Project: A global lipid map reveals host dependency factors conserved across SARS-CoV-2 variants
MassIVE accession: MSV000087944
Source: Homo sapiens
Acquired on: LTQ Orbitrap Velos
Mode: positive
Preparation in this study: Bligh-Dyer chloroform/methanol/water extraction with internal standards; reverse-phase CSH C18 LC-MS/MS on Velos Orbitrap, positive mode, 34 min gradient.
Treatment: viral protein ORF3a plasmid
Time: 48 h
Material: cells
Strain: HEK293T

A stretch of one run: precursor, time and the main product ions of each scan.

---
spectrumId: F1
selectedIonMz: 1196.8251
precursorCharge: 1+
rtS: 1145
mz_values: [219.1758, 563.2302, 564.2285, 565.2347, 620.2914, 676.3530, 677.3644, 732.4174, 733.4261, 901.6182]
intensity_values: [482, 729, 1000, 446, 631, 534, 440, 709, 386, 323]

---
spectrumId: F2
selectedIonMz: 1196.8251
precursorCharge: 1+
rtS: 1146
mz_values: [729.4203, 730.3126, 731.3793, 732.5345, 785.6067, 786.4099, 787.3160, 842.2688, 843.3664, 898.2702]
intensity_values: [482, 737, 652, 684, 792, 575, 667, 1000, 447, 443]

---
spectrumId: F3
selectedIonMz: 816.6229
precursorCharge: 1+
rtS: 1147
mz_values: [630.7394, 631.7462, 675.5765, 734.7101, 756.7755, 757.8617, 758.6441, 759.4292, 797.9066]
intensity_values: [32, 251, 136, 57, 30, 131, 1000, 33, 22]

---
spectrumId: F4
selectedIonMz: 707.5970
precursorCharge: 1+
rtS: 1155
mz_values: [184.0735, 185.0772, 186.0779]
intensity_values: [1000, 268, 108]

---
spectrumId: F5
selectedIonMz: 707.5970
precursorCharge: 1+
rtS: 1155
mz_values: [184.0475, 185.0427, 186.0662, 689.7159]
intensity_values: [1000, 317, 137, 66]

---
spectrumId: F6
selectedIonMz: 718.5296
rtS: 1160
mz_values: [184.0162, 575.5182, 576.6622, 577.5279]
intensity_values: [32, 104, 181, 1000]

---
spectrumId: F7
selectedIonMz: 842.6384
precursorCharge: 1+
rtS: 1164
mz_values: [95.0857, 146.9820, 184.0735, 478.3300, 637.5188, 657.5765, 659.5019, 701.5574, 760.4868, 783.4946]
intensity_values: [46, 602, 331, 79, 272, 75, 1000, 94, 247, 148]

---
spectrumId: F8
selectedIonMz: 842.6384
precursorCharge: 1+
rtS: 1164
mz_values: [655.8118, 656.6121, 657.5817, 659.5459, 660.6026, 701.4850, 760.5770, 782.7803, 783.5550, 784.6365]
intensity_values: [30, 31, 234, 151, 39, 376, 124, 242, 1000, 703]

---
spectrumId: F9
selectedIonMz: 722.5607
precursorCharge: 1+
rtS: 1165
mz_values: [184.0737, 185.0772, 186.0781, 722.5574]
intensity_values: [1000, 262, 111, 50]

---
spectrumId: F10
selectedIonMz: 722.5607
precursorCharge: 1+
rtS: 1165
mz_values: [184.0465, 185.0523, 186.0522, 598.5752, 705.4390]
intensity_values: [1000, 274, 146, 84, 44]

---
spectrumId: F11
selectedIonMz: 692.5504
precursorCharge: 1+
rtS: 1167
mz_values: [184.0737, 185.0773, 186.0780, 692.5542]
intensity_values: [1000, 245, 121, 62]

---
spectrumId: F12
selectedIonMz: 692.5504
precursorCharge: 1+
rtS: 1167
mz_values: [184.0985, 185.0968, 186.1242, 451.3754, 452.4471]
intensity_values: [1000, 279, 115, 30, 31]

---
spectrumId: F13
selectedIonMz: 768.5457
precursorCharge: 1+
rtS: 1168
mz_values: [95.0855, 146.9821, 184.0737, 185.0773, 340.2933, 563.5042, 585.4863, 627.5253, 709.4792, 768.5570]
intensity_values: [27, 1000, 808, 42, 26, 409, 613, 78, 223, 108]

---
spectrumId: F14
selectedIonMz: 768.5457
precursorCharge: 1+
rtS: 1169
mz_values: [184.0375, 585.5262, 625.5504, 626.7431, 627.5980, 709.4943]
intensity_values: [47, 119, 81, 221, 1000, 664]

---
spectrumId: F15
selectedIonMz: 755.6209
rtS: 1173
mz_values: [184.0253, 185.0379, 186.0425, 572.5429, 631.6360, 695.5465, 696.5559]
intensity_values: [1000, 246, 100, 22, 40, 56, 86]

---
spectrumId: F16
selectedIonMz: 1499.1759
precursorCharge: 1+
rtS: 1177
mz_values: [746.6086, 747.6423, 752.7766, 753.7143, 760.6498, 767.6990, 929.7119, 936.8328, 1440.2013]
intensity_values: [992, 42, 128, 1000, 148, 138, 59, 43, 71]

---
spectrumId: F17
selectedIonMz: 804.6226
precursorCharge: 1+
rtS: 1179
mz_values: [605.6131, 619.6343, 631.7342, 663.5840, 744.6920, 746.6376, 761.5196, 786.7673]
intensity_values: [1000, 205, 121, 136, 21, 551, 29, 33]

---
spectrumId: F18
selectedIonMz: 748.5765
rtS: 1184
mz_values: [184.0246, 185.0261, 186.0430, 266.2707, 364.2553, 385.2449, 624.5187, 730.5356]
intensity_values: [739, 181, 62, 46, 1000, 437, 27, 205]

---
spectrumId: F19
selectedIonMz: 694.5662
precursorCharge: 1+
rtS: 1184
mz_values: [184.0737, 185.0774, 186.0781]
intensity_values: [1000, 261, 123]

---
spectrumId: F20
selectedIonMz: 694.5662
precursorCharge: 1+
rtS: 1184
mz_values: [184.0287, 185.0372, 186.0536]
intensity_values: [1000, 291, 139]

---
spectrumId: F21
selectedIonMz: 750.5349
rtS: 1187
mz_values: [267.3290, 364.3455, 365.3437, 366.3611, 385.3672, 386.3591, 387.3680, 609.7261, 731.8142, 732.6739]
intensity_values: [44, 807, 1000, 506, 251, 507, 349, 49, 46, 405]

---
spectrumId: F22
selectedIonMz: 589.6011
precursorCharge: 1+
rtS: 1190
mz_values: [265.3021, 292.3640, 351.1842, 513.7014, 515.4847, 531.0015, 531.7474, 533.0026, 571.6780, 589.5958]
intensity_values: [200, 58, 130, 326, 134, 352, 1000, 155, 92, 51]

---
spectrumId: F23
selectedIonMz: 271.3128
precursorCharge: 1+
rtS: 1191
mz_values: [73.1036, 81.1062, 82.0860, 96.1334, 135.0997]
intensity_values: [125, 433, 437, 359, 1000]

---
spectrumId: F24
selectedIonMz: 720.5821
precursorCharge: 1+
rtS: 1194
mz_values: [184.0038, 185.0344, 186.0527, 677.4765]
intensity_values: [1000, 298, 136, 77]

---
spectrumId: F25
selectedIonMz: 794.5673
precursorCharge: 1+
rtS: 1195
mz_values: [184.0575, 185.0603, 611.5653, 735.5150, 736.2066]
intensity_values: [177, 34, 176, 1000, 32]

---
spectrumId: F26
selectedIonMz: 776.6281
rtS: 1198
mz_values: [385.2846, 386.3206, 387.3137, 390.3007, 391.3358, 392.3219, 591.6430, 635.5742, 717.5784, 758.5594]
intensity_values: [180, 375, 273, 700, 1000, 495, 59, 106, 83, 264]

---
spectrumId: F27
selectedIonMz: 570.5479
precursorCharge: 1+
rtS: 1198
mz_values: [121.1176, 135.0797, 137.0832, 149.1057, 163.1464, 225.1635, 254.3219, 272.2990, 328.2913, 496.5601]
intensity_values: [49, 97, 38, 63, 35, 465, 200, 1000, 130, 117]

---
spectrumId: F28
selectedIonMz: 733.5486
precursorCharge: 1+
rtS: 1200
mz_values: [120.9663, 145.9980, 164.0086, 184.0736, 401.2071, 448.2820, 570.5483, 592.5302, 690.5071, 733.5500]
intensity_values: [460, 53, 1000, 163, 33, 69, 744, 765, 216, 71]

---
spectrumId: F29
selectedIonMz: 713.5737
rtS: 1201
mz_values: [570.6294, 571.7070, 572.6540]
intensity_values: [107, 156, 1000]

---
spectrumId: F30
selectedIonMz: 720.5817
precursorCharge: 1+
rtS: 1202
mz_values: [184.0737, 185.0773, 186.0781]
intensity_values: [1000, 285, 111]

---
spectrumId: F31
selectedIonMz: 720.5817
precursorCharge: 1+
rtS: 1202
mz_values: [184.0616, 185.0569, 186.0456]
intensity_values: [1000, 296, 132]

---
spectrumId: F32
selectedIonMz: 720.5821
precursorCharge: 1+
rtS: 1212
mz_values: [184.0737, 185.0773, 186.0781]
intensity_values: [1000, 247, 114]

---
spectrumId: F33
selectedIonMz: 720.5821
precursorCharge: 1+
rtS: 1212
mz_values: [184.0310, 185.0258, 186.0429]
intensity_values: [1000, 292, 135]

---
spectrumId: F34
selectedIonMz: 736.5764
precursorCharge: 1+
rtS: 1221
mz_values: [184.0737, 185.0772, 186.0780]
intensity_values: [1000, 249, 101]

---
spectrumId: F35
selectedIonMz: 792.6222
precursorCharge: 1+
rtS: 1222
mz_values: [184.0560, 262.3150, 605.5658, 606.5463, 607.5827, 612.6062, 651.5518, 733.5970, 734.5941, 774.6733]
intensity_values: [180, 64, 66, 119, 573, 76, 1000, 238, 561, 100]

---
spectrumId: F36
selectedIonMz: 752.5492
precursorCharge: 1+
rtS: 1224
mz_values: [364.2886, 365.3012, 366.3050, 387.3112, 388.3032, 389.3123, 390.2858, 391.3133, 392.3030, 734.5502]
intensity_values: [812, 1000, 536, 376, 660, 433, 264, 416, 221, 656]

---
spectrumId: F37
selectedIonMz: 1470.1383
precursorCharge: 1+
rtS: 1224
mz_values: [734.6401, 735.5836, 736.5719, 748.6179, 749.6360, 750.6005, 917.4822, 918.6224, 919.7454, 1411.1798]
intensity_values: [583, 1000, 509, 98, 167, 73, 41, 57, 41, 47]

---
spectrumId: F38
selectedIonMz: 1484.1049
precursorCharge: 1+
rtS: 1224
mz_values: [734.5274, 736.6216, 740.6075, 747.6195, 749.1448, 766.6704, 794.8558, 819.7791, 1013.5463, 1116.9546]
intensity_values: [260, 461, 217, 340, 310, 383, 145, 228, 170, 1000]

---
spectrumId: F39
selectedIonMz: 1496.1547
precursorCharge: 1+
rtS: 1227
mz_values: [734.6353, 735.6520, 736.6248, 748.6641, 749.7362, 760.7291, 761.6791, 762.6620, 775.6964, 1437.2546]
intensity_values: [525, 1000, 506, 99, 118, 578, 924, 522, 140, 140]

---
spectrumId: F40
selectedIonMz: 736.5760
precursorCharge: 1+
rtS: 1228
mz_values: [184.0736, 184.0940, 185.0772, 186.0780]
intensity_values: [1000, 23, 256, 112]

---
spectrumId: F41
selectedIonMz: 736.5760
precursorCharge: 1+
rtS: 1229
mz_values: [184.0674, 185.0553, 186.1028]
intensity_values: [1000, 298, 134]

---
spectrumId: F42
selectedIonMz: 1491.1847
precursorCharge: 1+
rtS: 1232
mz_values: [731.5811, 745.6785, 760.5931, 774.6451, 914.7622, 942.9445, 943.7246]
intensity_values: [619, 34, 812, 87, 20, 167, 1000]

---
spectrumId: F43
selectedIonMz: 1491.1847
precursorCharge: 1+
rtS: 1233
mz_values: [731.6555, 732.6420, 733.5897, 760.5887, 761.6068, 762.6124, 942.6803, 943.6887, 944.7178, 945.7625]
intensity_values: [415, 668, 369, 526, 988, 457, 76, 509, 1000, 793]

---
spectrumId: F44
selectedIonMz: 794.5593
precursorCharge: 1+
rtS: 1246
mz_values: [184.0455, 651.5638, 652.6295, 653.5986]
intensity_values: [219, 94, 301, 1000]

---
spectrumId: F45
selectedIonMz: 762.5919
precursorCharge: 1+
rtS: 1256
mz_values: [184.0737, 185.0773, 186.0781]
intensity_values: [1000, 225, 89]

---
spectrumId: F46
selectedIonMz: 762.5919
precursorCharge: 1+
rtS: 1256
mz_values: [184.0078, 185.0345, 186.0057, 506.2377, 718.6286, 719.5483]
intensity_values: [1000, 235, 63, 64, 23, 49]

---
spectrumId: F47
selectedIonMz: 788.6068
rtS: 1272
mz_values: [184.0737, 185.0773, 186.0781]
intensity_values: [1000, 217, 70]

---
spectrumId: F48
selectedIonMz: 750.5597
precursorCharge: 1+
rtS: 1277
mz_values: [146.9823, 184.0738, 185.0774, 186.0777]
intensity_values: [24, 1000, 243, 77]

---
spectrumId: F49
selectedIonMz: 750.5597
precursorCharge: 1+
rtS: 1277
mz_values: [184.0554, 185.0619, 359.3679, 364.3186, 392.2707, 625.6846, 626.5710, 663.4465, 706.5801, 707.6627]
intensity_values: [1000, 190, 56, 106, 136, 152, 260, 183, 202, 167]

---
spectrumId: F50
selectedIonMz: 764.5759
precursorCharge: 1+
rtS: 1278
mz_values: [361.3293, 378.2874, 387.2880, 404.3011, 623.6295, 663.5405, 746.5759]
intensity_values: [46, 1000, 516, 152, 26, 40, 220]

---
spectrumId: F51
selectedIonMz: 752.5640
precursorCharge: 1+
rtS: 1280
mz_values: [363.3387, 364.2747, 389.3376, 390.3113, 611.5190, 665.7526, 693.5860, 708.7417, 709.6260, 734.6708]
intensity_values: [324, 314, 158, 1000, 606, 28, 45, 24, 30, 215]

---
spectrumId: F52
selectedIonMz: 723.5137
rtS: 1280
mz_values: [184.1843, 185.0640, 186.1620, 599.5571, 603.6473, 625.6187, 663.5151, 664.5336, 680.6211, 706.5667]
intensity_values: [121, 94, 59, 527, 205, 1000, 155, 527, 101, 221]

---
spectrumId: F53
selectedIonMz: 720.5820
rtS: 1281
mz_values: [184.0868, 185.1183, 186.1169, 479.4087, 480.4903, 579.6914]
intensity_values: [1000, 215, 116, 27, 23, 73]

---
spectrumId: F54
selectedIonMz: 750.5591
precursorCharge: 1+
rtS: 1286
mz_values: [184.0737, 185.0774, 186.0780]
intensity_values: [1000, 231, 110]

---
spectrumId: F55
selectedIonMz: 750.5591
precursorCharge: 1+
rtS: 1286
mz_values: [184.0838, 185.0800, 364.2645, 587.7268, 603.5049, 626.5720, 629.5712, 663.5892, 707.5170, 721.0052]
intensity_values: [1000, 238, 189, 165, 135, 181, 126, 467, 368, 297]

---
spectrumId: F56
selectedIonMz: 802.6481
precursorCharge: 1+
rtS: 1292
mz_values: [184.0417, 185.0597, 186.0618, 418.3534]
intensity_values: [1000, 240, 102, 21]

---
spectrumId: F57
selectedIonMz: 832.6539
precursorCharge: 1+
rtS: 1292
mz_values: [105.0694, 146.9811, 184.0737, 306.0080, 307.2971, 455.2559, 571.8419, 649.5684, 691.5679, 707.4952]
intensity_values: [43, 108, 1000, 66, 63, 44, 41, 88, 310, 76]

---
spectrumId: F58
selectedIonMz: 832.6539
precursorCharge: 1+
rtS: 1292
mz_values: [184.0960, 633.7042, 647.7198, 690.5367, 691.6196, 766.5744, 772.7252, 773.6325, 774.7321, 796.5955]
intensity_values: [30, 112, 119, 31, 1000, 73, 39, 120, 632, 38]

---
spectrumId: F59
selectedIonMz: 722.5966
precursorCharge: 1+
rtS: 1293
mz_values: [184.0739, 185.0775, 186.0782]
intensity_values: [1000, 250, 111]

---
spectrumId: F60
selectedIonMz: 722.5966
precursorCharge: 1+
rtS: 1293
mz_values: [184.0430, 185.0655, 186.0502]
intensity_values: [1000, 292, 110]

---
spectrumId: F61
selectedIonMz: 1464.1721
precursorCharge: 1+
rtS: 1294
mz_values: [720.0563, 720.6948, 734.6613, 744.6281, 758.6554, 903.6548, 927.7739, 1405.1412]
intensity_values: [102, 1000, 109, 717, 131, 36, 66, 52]

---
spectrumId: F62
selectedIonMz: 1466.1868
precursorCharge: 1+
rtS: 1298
mz_values: [720.6128, 721.6593, 734.6887, 744.5463, 745.7128, 746.6309, 760.6611, 903.7107, 929.7738, 1407.1737]
intensity_values: [925, 97, 152, 56, 126, 1000, 166, 65, 84, 91]

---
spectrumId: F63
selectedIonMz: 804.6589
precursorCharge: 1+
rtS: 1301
mz_values: [120.9664, 146.9819, 164.0088, 184.0736, 185.0769, 186.0785, 386.2791, 641.5545, 663.5347, 745.5104]
intensity_values: [269, 232, 435, 1000, 315, 269, 224, 235, 755, 199]

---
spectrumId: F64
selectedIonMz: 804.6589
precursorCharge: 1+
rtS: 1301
mz_values: [386.3626, 418.2974, 419.3264, 420.3795, 605.5681, 619.6208, 663.5959, 745.5433, 746.6049, 761.4315]
intensity_values: [332, 291, 536, 238, 540, 513, 1000, 788, 360, 988]

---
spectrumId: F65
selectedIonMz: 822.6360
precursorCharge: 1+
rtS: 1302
mz_values: [184.0342, 185.0237, 553.4315, 639.5469, 680.6501, 681.6550, 762.5385, 763.5338]
intensity_values: [1000, 50, 29, 155, 41, 119, 61, 817]

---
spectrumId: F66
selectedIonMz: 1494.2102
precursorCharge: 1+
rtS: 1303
mz_values: [746.6699, 747.6985, 748.6652, 760.6846, 761.6331, 762.6658, 929.9512, 930.7507, 931.6750, 1435.1702]
intensity_values: [704, 1000, 519, 106, 184, 104, 41, 71, 45, 72]

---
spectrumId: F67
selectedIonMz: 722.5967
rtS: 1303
mz_values: [184.0735, 184.0941, 185.0770, 186.0779, 722.6020]
intensity_values: [1000, 21, 285, 133, 43]

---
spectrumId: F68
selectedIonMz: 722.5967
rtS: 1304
mz_values: [184.0133, 185.0169, 186.0164, 705.5074]
intensity_values: [1000, 306, 141, 89]

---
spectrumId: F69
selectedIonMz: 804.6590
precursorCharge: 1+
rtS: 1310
mz_values: [390.3251, 415.3750, 523.3725, 605.6478, 619.6563, 663.6148, 786.6467]
intensity_values: [1000, 567, 31, 31, 39, 106, 136]

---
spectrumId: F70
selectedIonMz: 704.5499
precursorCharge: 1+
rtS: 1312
mz_values: [184.0742, 266.2858, 267.2875, 268.2931, 339.2896, 340.2929, 341.2959, 364.2619, 365.2645, 366.2700]
intensity_values: [87, 84, 115, 53, 580, 1000, 680, 97, 120, 60]

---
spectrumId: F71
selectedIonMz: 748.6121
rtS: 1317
mz_values: [184.0495, 184.0736, 185.0772, 186.0779, 748.6192]
intensity_values: [22, 1000, 227, 96, 32]

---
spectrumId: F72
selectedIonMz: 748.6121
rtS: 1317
mz_values: [184.0563, 185.0242, 186.0202, 704.6610, 705.6102]
intensity_values: [1000, 284, 99, 23, 21]

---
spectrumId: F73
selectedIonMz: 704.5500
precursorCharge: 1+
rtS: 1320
mz_values: [339.3589, 340.3858, 341.3704, 364.3315, 365.3214, 366.3251, 393.3737, 394.3309, 563.6177, 686.6257]
intensity_values: [169, 330, 204, 594, 1000, 588, 210, 124, 949, 390]

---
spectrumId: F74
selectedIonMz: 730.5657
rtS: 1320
mz_values: [184.0732, 292.3006, 293.3028, 294.3091, 339.2897, 340.2931, 341.2962, 390.2799, 391.2798, 392.2822]
intensity_values: [176, 70, 70, 40, 625, 1000, 545, 88, 172, 107]

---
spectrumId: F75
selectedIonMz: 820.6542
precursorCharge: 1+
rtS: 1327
mz_values: [184.0568, 633.7052, 634.6497, 635.6432, 678.9580, 679.7117, 760.7776, 761.6788, 762.6694, 802.6276]
intensity_values: [118, 38, 39, 144, 37, 149, 140, 590, 1000, 55]

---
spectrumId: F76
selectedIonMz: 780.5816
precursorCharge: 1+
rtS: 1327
mz_values: [387.3291, 388.3760, 389.3946, 392.3693, 393.3720, 394.3702, 639.6263, 721.5875, 737.5717, 762.6896]
intensity_values: [294, 497, 292, 771, 1000, 469, 119, 336, 95, 422]

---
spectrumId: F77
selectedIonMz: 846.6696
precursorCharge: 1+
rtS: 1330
mz_values: [184.0941, 508.4272, 578.3530, 661.7385, 705.6158, 786.6553, 788.5947]
intensity_values: [228, 28, 51, 117, 63, 28, 1000]

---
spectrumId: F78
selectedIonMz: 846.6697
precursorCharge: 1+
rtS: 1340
mz_values: [661.7051, 705.6357, 786.6779, 787.8613, 788.7845]
intensity_values: [1000, 229, 25, 28, 224]

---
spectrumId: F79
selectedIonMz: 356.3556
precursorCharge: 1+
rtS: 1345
mz_values: [87.0859, 100.0001, 110.1434, 227.2150, 256.2265, 312.3452, 314.3148, 326.3524, 338.3066, 339.4022]
intensity_values: [125, 151, 124, 202, 104, 247, 376, 133, 1000, 517]

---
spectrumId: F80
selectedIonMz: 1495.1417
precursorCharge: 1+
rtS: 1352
mz_values: [606.7872, 607.5221, 608.7620, 719.7141, 747.6033, 748.7030, 749.7289, 761.7145, 775.9519, 858.6083]
intensity_values: [631, 1000, 324, 425, 566, 397, 260, 362, 216, 397]

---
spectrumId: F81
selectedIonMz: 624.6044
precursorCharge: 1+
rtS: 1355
mz_values: [283.3559, 297.3655, 339.6624, 342.1844, 548.5725, 553.9962, 566.6595, 588.6114, 606.6747, 607.6633]
intensity_values: [497, 452, 198, 218, 887, 145, 1000, 191, 174, 257]

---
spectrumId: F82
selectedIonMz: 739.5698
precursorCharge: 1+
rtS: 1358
mz_values: [264.2987, 265.2818, 400.3911, 558.5610, 559.6091, 560.6613, 576.6307, 577.6308, 695.5591, 696.5569]
intensity_values: [607, 161, 149, 702, 404, 108, 252, 155, 1000, 844]

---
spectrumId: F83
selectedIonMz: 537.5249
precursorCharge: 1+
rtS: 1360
mz_values: [127.1199, 141.1057, 155.1125, 169.1207, 225.2057, 239.2416, 263.2429, 281.1946, 297.2614, 519.4185]
intensity_values: [150, 192, 215, 149, 270, 171, 245, 1000, 389, 118]

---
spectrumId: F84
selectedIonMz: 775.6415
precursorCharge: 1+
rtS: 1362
mz_values: [183.9911, 185.1379, 632.7422, 633.6923, 634.6616, 650.7337, 651.7377, 677.6342, 717.6739, 733.5291]
intensity_values: [481, 91, 172, 166, 1000, 141, 376, 287, 180, 282]

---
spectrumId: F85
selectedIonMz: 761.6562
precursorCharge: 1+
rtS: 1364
mz_values: [184.0313, 185.0412, 523.4065, 606.6659, 619.7868, 620.6326, 743.7573]
intensity_values: [1000, 30, 42, 38, 39, 337, 31]

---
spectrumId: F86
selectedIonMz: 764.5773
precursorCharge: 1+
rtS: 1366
mz_values: [262.2704, 263.2900, 584.6174, 585.6384, 586.7032, 602.6558, 603.7007, 641.6053, 721.5494, 722.5735]
intensity_values: [645, 186, 850, 447, 130, 334, 172, 487, 1000, 669]

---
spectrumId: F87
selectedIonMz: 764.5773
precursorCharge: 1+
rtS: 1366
mz_values: [120.9664, 164.0087, 184.0737, 250.2535, 262.2536, 264.2695, 280.2642, 623.5395, 639.5902, 721.5157]
intensity_values: [99, 188, 160, 105, 1000, 71, 103, 72, 58, 171]

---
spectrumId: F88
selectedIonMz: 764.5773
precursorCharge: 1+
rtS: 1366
mz_values: [184.0894, 262.2819, 584.6016, 586.7062, 602.6663, 623.6213, 639.7187, 640.7255, 720.7488, 721.5997]
intensity_values: [66, 528, 844, 123, 264, 75, 213, 67, 68, 1000]

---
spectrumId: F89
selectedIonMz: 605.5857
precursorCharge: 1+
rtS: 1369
mz_values: [299.2855, 300.3667, 346.3943, 569.7762, 570.6196, 586.7123, 588.4802, 589.1728]
intensity_values: [795, 25, 709, 98, 1000, 31, 912, 28]

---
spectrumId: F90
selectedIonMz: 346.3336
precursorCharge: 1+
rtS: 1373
mz_values: [81.0729, 93.1101, 95.1115, 97.0142, 121.0054, 135.0870, 149.1415, 254.2900, 271.2823, 272.2969]
intensity_values: [87, 90, 85, 109, 241, 250, 124, 525, 217, 1000]

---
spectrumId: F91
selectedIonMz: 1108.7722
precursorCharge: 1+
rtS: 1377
mz_values: [279.2869, 604.6695, 748.8762, 758.9598, 766.7160, 946.6110, 1026.7454, 1090.9047, 1091.6661, 1093.2422]
intensity_values: [47, 469, 54, 50, 77, 143, 77, 1000, 56, 53]

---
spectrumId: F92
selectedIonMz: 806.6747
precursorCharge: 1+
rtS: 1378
mz_values: [386.3101, 387.2552, 392.3002, 415.3176, 420.3624, 421.3771, 422.3568, 497.3197, 665.5927, 788.7283]
intensity_values: [88, 75, 1000, 554, 209, 281, 125, 126, 101, 263]

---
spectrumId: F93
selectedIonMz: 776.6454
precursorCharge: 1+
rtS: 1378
mz_values: [184.0185, 185.0501, 186.0386, 414.2739, 465.2228, 483.4190, 635.6708, 653.6221, 733.5569]
intensity_values: [966, 203, 49, 61, 21, 39, 121, 63, 1000]

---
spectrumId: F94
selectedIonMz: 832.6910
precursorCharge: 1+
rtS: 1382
mz_values: [415.3394, 418.3159, 492.4019, 647.5061, 691.6276, 772.7467, 773.5909, 774.5978, 788.5941, 814.5856]
intensity_values: [362, 1000, 169, 542, 418, 206, 308, 389, 154, 130]

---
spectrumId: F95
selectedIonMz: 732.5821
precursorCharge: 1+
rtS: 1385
mz_values: [184.0754, 364.2668, 365.2798, 366.2778, 367.3382, 368.3238, 369.3329, 392.2408, 393.2530, 714.5660]
intensity_values: [70, 762, 1000, 527, 219, 439, 316, 75, 112, 466]

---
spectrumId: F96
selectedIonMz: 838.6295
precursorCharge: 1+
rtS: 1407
mz_values: [146.9820, 467.2534, 633.5822, 652.6020, 653.6045, 654.6076, 655.5616, 778.5998, 779.5552, 838.6302]
intensity_values: [1000, 36, 433, 23, 93, 303, 620, 145, 242, 108]

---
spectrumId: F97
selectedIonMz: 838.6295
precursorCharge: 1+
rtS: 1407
mz_values: [655.7008, 777.9938, 778.9568, 779.9549]
intensity_values: [141, 54, 366, 1000]

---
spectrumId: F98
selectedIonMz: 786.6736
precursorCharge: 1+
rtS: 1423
mz_values: [184.0291, 604.5336, 605.7026, 606.5854, 624.6169, 645.6746, 766.8228, 768.6510]
intensity_values: [161, 36, 39, 147, 21, 104, 20, 1000]

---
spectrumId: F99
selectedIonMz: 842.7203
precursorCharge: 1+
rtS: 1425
mz_values: [184.0466, 604.6207, 622.5478, 657.6053, 766.6465, 767.2924, 782.6677, 783.7418, 784.6760, 799.6421]
intensity_values: [242, 162, 117, 47, 1000, 34, 72, 142, 363, 68]

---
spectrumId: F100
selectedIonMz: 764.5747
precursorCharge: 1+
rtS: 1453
mz_values: [495.3367, 621.6244, 623.6050, 640.6063, 643.6295, 644.6259, 665.5565, 666.6175, 745.5900, 746.5646]
intensity_values: [254, 397, 668, 1000, 479, 568, 659, 864, 372, 653]

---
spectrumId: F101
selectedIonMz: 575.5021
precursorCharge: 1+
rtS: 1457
mz_values: [237.2153, 239.2682, 263.3239, 293.2892, 319.2965, 321.3668, 333.3679, 501.4193, 516.9963, 557.6387]
intensity_values: [589, 196, 190, 213, 206, 245, 239, 567, 183, 1000]

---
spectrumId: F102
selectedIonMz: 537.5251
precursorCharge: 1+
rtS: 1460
mz_values: [99.0642, 113.0616, 127.1388, 141.1192, 155.1933, 183.2087, 225.2056, 263.2603, 281.2303, 297.3152]
intensity_values: [171, 139, 248, 275, 304, 99, 454, 350, 1000, 526]

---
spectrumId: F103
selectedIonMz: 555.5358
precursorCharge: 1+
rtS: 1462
mz_values: [184.0733, 251.7368, 268.3000, 269.3041, 301.8906, 342.3553, 350.7875, 382.1458]
intensity_values: [85, 48, 887, 1000, 66, 100, 64, 55]

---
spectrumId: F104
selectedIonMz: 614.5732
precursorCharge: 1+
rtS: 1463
mz_values: [100.0882, 184.0762, 225.0732, 257.0656, 264.2675, 291.7472, 313.2769, 392.3930, 499.1024, 546.7260]
intensity_values: [614, 655, 615, 675, 1000, 703, 829, 961, 925, 686]

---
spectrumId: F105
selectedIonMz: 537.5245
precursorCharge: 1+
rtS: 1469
mz_values: [127.1530, 141.1508, 155.1155, 169.1854, 183.1411, 225.2474, 239.2558, 263.3302, 281.2164, 297.2560]
intensity_values: [158, 173, 314, 281, 131, 349, 236, 310, 1000, 349]

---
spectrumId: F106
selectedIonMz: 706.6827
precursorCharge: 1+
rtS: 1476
mz_values: [184.1739, 357.3637, 565.9233, 579.5479, 580.4061, 630.7247, 648.6522, 650.6914, 675.9181, 688.6711]
intensity_values: [182, 164, 80, 455, 1000, 73, 257, 107, 401, 621]

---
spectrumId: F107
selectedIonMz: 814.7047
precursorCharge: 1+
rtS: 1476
mz_values: [114.0075, 184.0737, 264.2689, 265.2728, 266.2749, 282.2784, 345.1716, 731.3759, 736.6620, 766.3301]
intensity_values: [51, 1000, 316, 301, 79, 55, 55, 59, 55, 52]

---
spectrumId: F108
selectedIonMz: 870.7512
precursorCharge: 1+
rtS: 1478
mz_values: [184.0276, 632.5939, 650.5411, 793.3604, 794.6799, 812.0856, 812.7097]
intensity_values: [116, 197, 95, 22, 1000, 139, 263]

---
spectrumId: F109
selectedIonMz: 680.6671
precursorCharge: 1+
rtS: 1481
mz_values: [519.7464, 593.5029, 604.7259, 620.6138, 622.5804, 644.8243, 661.9737, 662.8035, 663.4833, 680.6714]
intensity_values: [205, 178, 322, 204, 708, 187, 388, 1000, 830, 976]

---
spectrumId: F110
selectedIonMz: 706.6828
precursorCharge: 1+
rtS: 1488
mz_values: [90.0792, 184.0737, 287.1312, 291.9673, 340.7456, 356.3560, 374.0480, 441.9001, 580.3688, 662.2492]
intensity_values: [46, 1000, 48, 49, 47, 46, 44, 47, 123, 48]

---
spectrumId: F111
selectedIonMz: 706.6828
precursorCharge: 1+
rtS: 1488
mz_values: [184.0741, 357.3604, 454.2720, 579.1745, 580.4942, 601.2263, 630.7094, 648.6110, 675.7671, 688.6351]
intensity_values: [384, 132, 148, 270, 852, 98, 248, 404, 344, 1000]

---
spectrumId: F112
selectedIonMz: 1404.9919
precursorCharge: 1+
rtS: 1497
mz_values: [703.8391, 812.4449, 831.5326, 837.7078, 857.6445, 1022.2324, 1190.7913, 1323.3186, 1347.2655, 1370.7172]
intensity_values: [432, 381, 354, 400, 459, 327, 337, 304, 1000, 314]

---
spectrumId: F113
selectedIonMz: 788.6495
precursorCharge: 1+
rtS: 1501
mz_values: [97.1012, 184.0737, 339.2905, 340.2928, 341.2956, 393.2958, 395.3526, 396.3560, 397.3590, 647.6349]
intensity_values: [28, 1000, 69, 83, 40, 24, 101, 183, 128, 125]

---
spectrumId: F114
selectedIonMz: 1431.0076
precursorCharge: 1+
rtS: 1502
mz_values: [793.6575, 850.5890, 851.4937, 855.4551, 856.6650, 863.4688, 989.1425, 1161.8193, 1371.2509, 1385.0319]
intensity_values: [532, 693, 1000, 781, 657, 587, 912, 584, 890, 541]

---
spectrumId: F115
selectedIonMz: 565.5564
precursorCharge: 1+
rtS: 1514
mz_values: [127.0681, 141.0798, 155.1325, 169.1428, 183.1461, 239.1945, 253.1535, 291.2787, 297.2773, 309.2160]
intensity_values: [223, 218, 245, 254, 315, 299, 516, 417, 483, 1000]

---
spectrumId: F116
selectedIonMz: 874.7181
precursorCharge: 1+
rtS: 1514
mz_values: [125.0000, 184.0736, 185.0772, 186.0779]
intensity_values: [26, 1000, 201, 61]

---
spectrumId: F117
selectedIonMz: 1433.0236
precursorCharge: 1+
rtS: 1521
mz_values: [600.1354, 602.8279, 837.2776, 844.7830, 850.4204, 854.5747, 857.7598, 871.5564, 872.5719, 1107.6976]
intensity_values: [303, 401, 313, 298, 525, 583, 1000, 665, 351, 296]

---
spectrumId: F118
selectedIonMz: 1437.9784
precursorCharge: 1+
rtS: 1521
mz_values: [95.0854, 121.1015, 135.1173, 256.9590, 265.2528, 274.9696, 561.4897, 575.5038, 589.5192, 603.5342]
intensity_values: [45, 45, 41, 96, 66, 1000, 73, 383, 366, 87]
